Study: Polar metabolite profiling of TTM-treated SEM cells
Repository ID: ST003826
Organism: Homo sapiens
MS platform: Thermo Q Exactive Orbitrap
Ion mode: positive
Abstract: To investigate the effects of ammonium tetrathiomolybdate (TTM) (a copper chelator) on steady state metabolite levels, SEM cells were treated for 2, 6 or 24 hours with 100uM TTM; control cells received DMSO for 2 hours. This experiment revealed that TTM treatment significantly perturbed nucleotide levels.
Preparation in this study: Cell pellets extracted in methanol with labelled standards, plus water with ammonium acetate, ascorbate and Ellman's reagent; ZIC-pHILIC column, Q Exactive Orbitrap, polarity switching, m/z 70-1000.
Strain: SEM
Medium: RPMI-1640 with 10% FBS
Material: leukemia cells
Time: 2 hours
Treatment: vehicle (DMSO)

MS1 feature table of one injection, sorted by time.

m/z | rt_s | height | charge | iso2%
198.186 | 122 | 1.6e5 | - | -
183.102 | 122 | 1.5e5 | - | -
468.390 | 122 | 1.4e5 | - | -
800.653 | 122 | 1.3e5 | - | -
242.175 | 122 | 1.2e5 | - | -
365.208 | 122 | 1.1e5 | - | -
142.123 | 122 | 1.1e5 | - | -
78.286 | 122 | 1.0e5 | - | -
269.186 | 123 | 1.4e5 | - | -
228.160 | 123 | 1.4e5 | - | -
539.524 | 123 | 1.3e5 | - | -
156.102 | 123 | 9.8e4 | - | -
395.996 | 124 | 1.4e5 | - | -
628.539 | 124 | 1.1e5 | - | -
309.127 | 125 | 3.6e5 | - | -
302.289 | 125 | 2.1e5 | - | -
236.048 | 125 | 1.9e5 | - | -
181.170 | 125 | 1.4e5 | - | -
733.622 | 125 | 1.4e5 | - | -
226.160 | 125 | 1.4e5 | - | -
350.327 | 125 | 1.1e5 | - | -
319.285 | 125 | 9.9e4 | - | -
344.228 | 127 | 4.8e5 | - | -
274.275 | 128 | 1.6e5 | - | -
814.561 | 128 | 1.5e5 | - | -
223.154 | 128 | 1.3e5 | - | -
240.143 | 128 | 1.2e5 | - | -
758.223 | 129 | 1.5e5 | - | -
797.589 | 129 | 1.4e5 | - | -
270.218 | 129 | 1.1e5 | - | -
125.096 | 129 | 9.9e4 | - | -
283.176 | 130 | 4.0e5 | - | -
362.370 | 130 | 3.2e5 | - | -
135.102 | 130 | 2.9e5 | - | -
427.096 | 130 | 2.8e5 | - | -
193.144 | 130 | 2.7e5 | - | -
251.176 | 130 | 2.5e5 | - | -
310.249 | 130 | 2.4e5 | - | -
212.165 | 130 | 2.2e5 | - | -
330.124 | 130 | 2.1e5 | - | -
388.395 | 130 | 1.7e5 | - | -
194.085 | 130 | 1.7e5 | - | -
887.566 | 130 | 1.3e5 | - | -
630.555 | 130 | 1.3e5 | - | -
708.513 | 130 | 1.2e5 | - | -
516.010 | 130 | 1.2e5 | - | -
300.202 | 131 | 5.9e5 | - | -
782.606 | 131 | 1.8e5 | - | -
91.053 | 131 | 1.6e5 | - | -
313.176 | 131 | 1.5e5 | - | -
596.574 | 131 | 1.5e5 | - | -
729.563 | 131 | 1.4e5 | - | -
118.123 | 131 | 1.3e5 | - | -
451.064 | 131 | 1.3e5 | - | -
784.665 | 131 | 1.2e5 | - | -
297.192 | 131 | 1.1e5 | - | -
81.506 | 131 | 1.0e5 | - | -
222.032 | 132 | 5.4e5 | - | -
445.053 | 132 | 4.5e5 | 1 | -
224.029 | 132 | 1.9e5 | - | -
533.352 | 132 | 1.3e5 | - | -
973.738 | 132 | 1.1e5 | - | -
864.576 | 132 | 9.4e4 | - | -
532.013 | 134 | 1.3e5 | - | -
570.459 | 134 | 1.1e5 | - | -
256.176 | 135 | 4.6e5 | - | -
302.197 | 136 | 5.3e5 | - | -
174.149 | 136 | 2.8e5 | - | -
503.107 | 136 | 2.7e5 | - | -
443.041 | 136 | 1.8e5 | - | -
291.253 | 136 | 1.4e5 | - | -
284.207 | 136 | 1.3e5 | - | -
214.181 | 136 | 1.1e5 | - | -
367.007 | 136 | 1.0e5 | - | -
245.223 | 138 | 9.1e5 | 1 | -
198.149 | 138 | 2.0e5 | - | -
446.994 | 138 | 2.0e5 | - | -
658.082 | 138 | 1.6e5 | - | -
365.010 | 138 | 1.5e5 | - | -
252.160 | 138 | 1.3e5 | - | -
161.108 | 138 | 1.2e5 | - | -
515.038 | 138 | 1.1e5 | - | -
476.007 | 138 | 1.1e5 | - | -
395.292 | 138 | 9.9e4 | - | -
154.050 | 139 | 8.3e5 | - | -
468.976 | 139 | 2.3e5 | - | -
184.170 | 139 | 2.0e5 | - | -
144.983 | 139 | 1.9e5 | - | -
136.040 | 139 | 1.6e5 | - | -
336.065 | 139 | 1.6e5 | - | -
369.352 | 139 | 1.5e5 | - | -
501.117 | 139 | 1.5e5 | - | -
210.101 | 139 | 1.3e5 | - | -
352.061 | 139 | 1.2e5 | - | -
130.087 | 139 | 1.0e5 | - | -
415.212 | 139 | 9.9e4 | - | -
202.054 | 141 | 2.2e5 | - | -
177.113 | 141 | 1.8e5 | - | -
267.171 | 141 | 1.2e5 | - | -
449.338 | 141 | 1.0e5 | - | -
212.150 | 142 | 3.0e5 | - | -
356.244 | 143 | 1.2e5 | - | -
205.086 | 143 | 1.2e5 | - | -
240.181 | 144 | 3.3e5 | - | -
568.993 | 144 | 2.9e5 | - | -
207.160 | 144 | 1.3e5 | - | -
384.296 | 144 | 1.3e5 | - | -
473.085 | 144 | 1.1e5 | - | -
182.082 | 145 | 5.6e5 | - | -
140.090 | 145 | 1.6e5 | - | -
129.103 | 145 | 1.3e5 | - | -
437.049 | 145 | 1.2e5 | - | -
265.083 | 146 | 1.7e5 | - | -
208.017 | 147 | 2.2e5 | - | -
208.170 | 147 | 1.1e5 | - | -
192.139 | 147 | 9.3e4 | - | -
357.089 | 149 | 3.1e5 | - | -
301.119 | 149 | 2.6e5 | - | -
144.175 | 149 | 2.5e5 | - | -
356.015 | 149 | 1.5e5 | - | -
436.343 | 149 | 1.3e5 | - | -
329.317 | 149 | 1.2e5 | - | -
182.045 | 150 | 4.1e5 | - | -
124.076 | 150 | 3.3e5 | - | -
181.026 | 150 | 2.0e5 | - | -
169.134 | 150 | 1.9e5 | - | -
378.988 | 150 | 1.8e5 | - | -
180.102 | 150 | 1.8e5 | - | -
250.063 | 150 | 1.6e5 | - | -
211.145 | 150 | 1.3e5 | - | -
254.176 | 150 | 1.3e5 | - | -
302.289 | 150 | 1.2e5 | - | -
183.102 | 150 | 1.1e5 | - | -
354.249 | 150 | 1.0e5 | - | -
279.134 | 150 | 9.2e4 | - | -
138.092 | 151 | 4.1e5 | - | -
332.311 | 151 | 2.7e5 | - | -
381.168 | 151 | 1.8e5 | - | -
287.140 | 151 | 1.7e5 | - | -
476.308 | 151 | 1.5e5 | - | -
322.296 | 151 | 1.3e5 | - | -
214.181 | 151 | 1.3e5 | - | -
211.170 | 151 | 1.2e5 | - | -
183.150 | 151 | 1.1e5 | - | -
269.186 | 151 | 1.1e5 | - | -
432.041 | 151 | 1.1e5 | - | -
331.003 | 151 | 1.0e5 | - | -
222.149 | 151 | 9.5e4 | - | -
294.055 | 152 | 2.4e5 | - | -
223.154 | 152 | 1.3e5 | - | -
240.233 | 152 | 1.2e5 | - | -
326.254 | 152 | 1.0e5 | - | -
193.159 | 152 | 9.3e4 | - | -
148.087 | 153 | 2.8e5 | - | -
154.045 | 153 | 2.1e5 | - | -
227.184 | 153 | 1.3e5 | - | -
431.038 | 154 | 4.6e5 | - | -
366.076 | 154 | 4.6e5 | - | -
193.098 | 154 | 1.4e5 | - | -
181.170 | 154 | 1.4e5 | - | -
174.113 | 154 | 1.2e5 | - | -
110.060 | 156 | 5.7e5 | - | -
168.123 | 156 | 5.1e5 | - | -
183.113 | 156 | 2.9e5 | - | -
368.426 | 156 | 1.8e5 | - | -
155.118 | 156 | 1.6e5 | - | -
154.123 | 156 | 1.1e5 | - | -
214.144 | 156 | 1.1e5 | - | -
91.055 | 157 | 3.3e5 | - | -
207.125 | 157 | 2.4e5 | - | -
236.048 | 157 | 1.4e5 | - | -
517.123 | 158 | 8.9e5 | 1 | -
270.149 | 158 | 7.3e5 | - | -
100.076 | 158 | 3.4e5 | - | -
489.091 | 158 | 3.4e5 | - | -
441.272 | 158 | 2.8e5 | - | -
130.087 | 158 | 2.7e5 | - | -
413.225 | 158 | 2.2e5 | - | -
123.092 | 158 | 2.1e5 | - | -
175.123 | 158 | 1.8e5 | - | -
273.124 | 158 | 1.7e5 | - | -
127.051 | 158 | 1.7e5 | - | -
196.155 | 158 | 1.6e5 | - | -
217.191 | 158 | 1.6e5 | - | -
468.390 | 158 | 1.4e5 | - | -
87.624 | 158 | 1.3e5 | - | -
395.996 | 158 | 1.3e5 | - | -
192.175 | 158 | 1.2e5 | - | -
101.060 | 158 | 1.2e5 | - | -
297.193 | 158 | 1.1e5 | - | -
327.202 | 158 | 1.0e5 | - | -
496.423 | 158 | 1.0e5 | - | -
290.270 | 159 | 2.7e5 | - | -
89.060 | 159 | 2.7e5 | - | -
154.087 | 159 | 2.6e5 | - | -
131.118 | 159 | 1.9e5 | - | -
156.102 | 159 | 1.7e5 | - | -
96.081 | 159 | 1.5e5 | - | -
330.125 | 159 | 1.4e5 | - | -
267.171 | 159 | 1.4e5 | - | -
319.150 | 159 | 1.3e5 | - | -
761.995 | 159 | 1.3e5 | - | -
117.091 | 159 | 9.4e4 | - | -
177.066 | 160 | 6.1e5 | - | -
298.098 | 160 | 3.9e5 | - | -
268.961 | 160 | 3.7e5 | - | -
349.111 | 160 | 3.1e5 | - | -
175.051 | 160 | 1.6e5 | - | -
158.101 | 160 | 1.3e5 | - | -
161.108 | 160 | 1.2e5 | - | -
233.093 | 160 | 1.1e5 | - | -
168.102 | 160 | 1.0e5 | - | -
225.160 | 160 | 9.8e4 | - | -
165.114 | 160 | 9.6e4 | - | -
151.087 | 161 | 5.7e5 | - | -
152.107 | 161 | 1.4e5 | - | -
284.207 | 161 | 1.2e5 | - | -
137.060 | 161 | 1.2e5 | - | -
140.107 | 161 | 9.9e4 | - | -
196.097 | 163 | 1.3e5 | - | -
96.045 | 164 | 7.8e5 | - | -
196.061 | 164 | 4.9e5 | - | -
222.032 | 164 | 4.5e5 | - | -
332.315 | 164 | 2.3e5 | - | -
503.107 | 164 | 1.8e5 | - | -
304.282 | 164 | 1.6e5 | - | -
198.113 | 164 | 1.6e5 | - | -
133.076 | 164 | 1.4e5 | - | -
203.184 | 164 | 1.1e5 | - | -
246.226 | 164 | 1.0e5 | - | -
155.074 | 165 | 3.8e5 | - | -
164.082 | 165 | 1.8e5 | - | -
197.129 | 165 | 1.8e5 | - | -
163.087 | 165 | 1.8e5 | - | -
124.063 | 165 | 1.6e5 | - | -
241.155 | 165 | 1.5e5 | - | -
154.098 | 165 | 1.4e5 | - | -
155.075 | 166 | 5.0e5 | - | -
182.093 | 166 | 4.0e5 | - | -
157.050 | 166 | 2.2e5 | - | -
208.155 | 166 | 2.0e5 | - | -
213.124 | 166 | 1.9e5 | - | -
224.029 | 166 | 1.5e5 | - | -
512.417 | 166 | 1.1e5 | - | -
157.061 | 167 | 5.5e5 | - | -
194.045 | 167 | 1.6e5 | - | -
163.068 | 167 | 1.5e5 | - | -
303.134 | 167 | 1.4e5 | - | -
178.098 | 168 | 7.4e5 | - | -
156.079 | 168 | 5.9e5 | - | -
166.087 | 168 | 2.4e5 | - | -
343.006 | 168 | 1.6e5 | - | -
192.066 | 168 | 1.6e5 | - | -
235.119 | 168 | 1.4e5 | - | -
183.150 | 168 | 1.3e5 | - | -
209.093 | 169 | 7.7e5 | - | -
108.068 | 169 | 6.5e5 | - | -
80.025 | 169 | 4.3e5 | - | -
184.097 | 169 | 3.3e5 | - | -
90.055 | 169 | 2.7e5 | - | -
250.051 | 169 | 1.9e5 | - | -
120.048 | 169 | 1.8e5 | - | -
116.144 | 169 | 1.8e5 | - | -
157.134 | 169 | 1.6e5 | - | -
139.051 | 169 | 1.5e5 | - | -
367.095 | 169 | 1.4e5 | - | -
259.045 | 169 | 1.3e5 | - | -
279.181 | 169 | 1.2e5 | - | -
196.134 | 169 | 1.2e5 | - | -
273.109 | 169 | 1.2e5 | - | -
324.065 | 171 | 8.0e5 | 1 | -
237.087 | 171 | 3.4e5 | - | -
170.118 | 171 | 3.2e5 | - | -
210.197 | 171 | 3.2e5 | - | -
85.076 | 171 | 2.8e5 | - | -
355.064 | 171 | 2.7e5 | - | -
181.098 | 171 | 2.7e5 | - | -
352.060 | 171 | 2.6e5 | - | -
114.111 | 171 | 2.1e5 | - | -
202.054 | 171 | 1.6e5 | - | -
157.036 | 171 | 1.5e5 | - | -
80.021 | 171 | 1.4e5 | - | -
101.060 | 171 | 1.4e5 | - | -
331.003 | 171 | 1.4e5 | - | -
153.091 | 171 | 1.3e5 | - | -
194.085 | 171 | 1.1e5 | - | -
202.181 | 172 | 9.5e5 | - | -
159.077 | 172 | 6.1e5 | - | -
226.119 | 172 | 4.1e5 | - | -
191.082 | 172 | 3.1e5 | - | -
156.150 | 172 | 2.5e5 | - | -
208.061 | 172 | 2.0e5 | - | -
199.080 | 172 | 1.8e5 | - | -
247.167 | 172 | 1.5e5 | - | -
233.059 | 172 | 1.3e5 | - | -
468.391 | 172 | 1.1e5 | - | -
133.086 | 173 | 1.8e5 | - | -
118.123 | 173 | 1.2e5 | - | -
212.165 | 173 | 1.2e5 | - | -
180.066 | 174 | 4.1e5 | - | -
263.103 | 174 | 1.6e5 | - | -
365.010 | 174 | 1.3e5 | - | -
112.040 | 174 | 1.2e5 | - | -
224.056 | 175 | 2.7e5 | - | -
200.056 | 175 | 2.1e5 | - | -
253.129 | 175 | 2.0e5 | - | -
97.040 | 175 | 1.3e5 | - | -
174.113 | 175 | 1.1e5 | - | -
169.086 | 175 | 1.0e5 | - | -
166.123 | 175 | 9.6e4 | - | -
187.108 | 176 | 7.4e5 | - | -
141.103 | 176 | 3.8e5 | - | -
188.092 | 176 | 3.8e5 | - | -
196.109 | 176 | 2.4e5 | - | -
124.059 | 176 | 2.1e5 | - | -
167.093 | 176 | 1.7e5 | - | -
185.129 | 176 | 1.4e5 | - | -
279.098 | 176 | 1.2e5 | - | -
218.082 | 176 | 1.2e5 | - | -
319.285 | 176 | 1.0e5 | - | -
141.074 | 176 | 9.9e4 | - | -
140.082 | 178 | 2.4e5 | - | -
164.071 | 178 | 1.9e5 | - | -
504.889 | 178 | 1.5e5 | - | -
308.280 | 178 | 1.3e5 | - | -
246.170 | 179 | 8.1e5 | - | -
281.114 | 179 | 3.1e5 | - | -
202.108 | 179 | 3.0e5 | - | -
252.087 | 179 | 2.1e5 | - | -
305.269 | 179 | 1.1e5 | - | -
137.108 | 179 | 9.9e4 | - | -
206.093 | 180 | 1.7e5 | - | -
255.171 | 180 | 1.5e5 | - | -
693.994 | 180 | 1.5e5 | - | -
500.877 | 180 | 1.2e5 | - | -
87.092 | 181 | 2.7e5 | - | -
233.092 | 181 | 1.6e5 | - | -
311.124 | 182 | 1.5e5 | - | -
208.016 | 182 | 1.3e5 | - | -
452.396 | 182 | 1.2e5 | - | -
114.068 | 183 | 1.6e5 | - | -
204.123 | 183 | 1.6e5 | - | -
170.045 | 185 | 7.7e5 | - | -
97.076 | 185 | 5.1e5 | - | -
498.881 | 185 | 5.0e5 | - | -
190.098 | 185 | 4.6e5 | - | -
108.045 | 185 | 3.7e5 | - | -
194.093 | 185 | 2.5e5 | - | -
116.107 | 185 | 2.3e5 | - | -
119.090 | 185 | 1.6e5 | - | -
142.123 | 185 | 1.5e5 | - | -
395.996 | 185 | 1.4e5 | - | -
136.087 | 185 | 1.3e5 | - | -
152.035 | 185 | 1.1e5 | - | -
252.189 | 185 | 1.1e5 | - | -
185.082 | 186 | 6.0e5 | - | -
505.983 | 186 | 4.4e5 | - | -
187.072 | 186 | 4.3e5 | - | -
195.077 | 186 | 4.2e5 | - | -
238.119 | 186 | 2.6e5 | - | -
518.978 | 186 | 1.8e5 | - | -
816.646 | 186 | 1.7e5 | - | -
217.191 | 186 | 1.5e5 | - | -
117.114 | 186 | 1.5e5 | - | -
314.087 | 186 | 1.4e5 | - | -
115.076 | 186 | 1.2e5 | - | -
326.254 | 186 | 1.2e5 | - | -
185.045 | 186 | 1.1e5 | - | -
178.050 | 186 | 1.0e5 | - | -
240.143 | 186 | 9.6e4 | - | -
384.296 | 187 | 1.7e5 | - | -
332.352 | 187 | 1.5e5 | - | -
724.529 | 187 | 1.4e5 | - | -
769.558 | 187 | 1.4e5 | - | -
273.254 | 187 | 1.3e5 | - | -
472.917 | 188 | 2.2e5 | - | -
101.071 | 188 | 1.6e5 | - | -
211.072 | 188 | 1.4e5 | - | -
175.123 | 188 | 1.3e5 | - | -
287.124 | 188 | 1.2e5 | - | -
293.114 | 188 | 1.2e5 | - | -
910.852 | 189 | 3.2e5 | - | -
184.109 | 189 | 2.1e5 | - | -
126.066 | 189 | 1.5e5 | - | -
295.093 | 189 | 1.1e5 | - | -
185.079 | 190 | 4.2e5 | - | -
389.026 | 190 | 2.0e5 | - | -
442.039 | 190 | 1.8e5 | - | -
254.103 | 190 | 1.6e5 | - | -
98.097 | 190 | 1.4e5 | - | -
294.055 | 190 | 1.2e5 | - | -
482.907 | 191 | 7.3e5 | 1 | -
208.109 | 191 | 5.8e5 | - | -
311.034 | 191 | 3.6e5 | - | -
128.071 | 191 | 2.0e5 | - | -
172.097 | 191 | 1.8e5 | - | -
307.077 | 191 | 1.7e5 | - | -
279.181 | 191 | 1.2e5 | - | -
311.074 | 193 | 7.7e5 | - | -
138.075 | 193 | 6.5e5 | - | -
